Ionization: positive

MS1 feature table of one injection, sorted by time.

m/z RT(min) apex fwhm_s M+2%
169.981 10.10 1.5e1 6 -
258.888 10.11 9.7e0 3 -
110.523 10.11 6.1e0 5 -
101.073 10.11 8.1e0 4 -
165.988 10.11 6.4e0 3 -
140.961 10.11 4.3e0 8 -
201.012 10.12 2.9e1 5 -
241.894 10.12 2.2e1 6 -
115.973 10.12 1.9e1 4 -
346.304 10.12 1.3e1 5 -
149.028 10.12 7.5e0 4 -
111.119 10.12 5.1e0 6 -
219.016 10.12 5.1e0 2 -
125.971 10.13 6.1e0 3 -
137.967 10.13 6.1e0 3 -
254.926 10.13 4.1e0 4 -
282.900 10.14 5.1e0 5 -
156.975 10.15 7.1e0 3 -
497.327 10.16 2.3e1 5 -
114.973 10.16 8.1e0 6 -
677.393 10.16 6.1e0 5 -
213.900 10.16 4.1e0 4 -
730.304 10.16 2.3e1 5 -
111.522 10.16 1.9e1 15 -
699.364 10.17 3.2e1 4 -
730.291 10.17 2.1e1 4 -
141.001 10.17 1.2e1 3 -
191.189 10.17 8.1e0 4 -
155.003 10.18 3.8e1 3 -
182.994 10.19 3.1e1 7 -
100.512 10.19 2.6e1 54 -
115.969 10.19 2.0e1 5 -
446.268 10.19 9.1e0 5 -
135.125 10.19 6.1e0 5 -
368.154 10.20 1.3e1 5 -
130.017 10.20 7.1e0 4 -
101.511 10.20 5.1e0 6 -
460.286 10.21 1.0e1 4 -
112.956 10.21 7.1e0 7 -
700.381 10.22 9.9e0 4 -
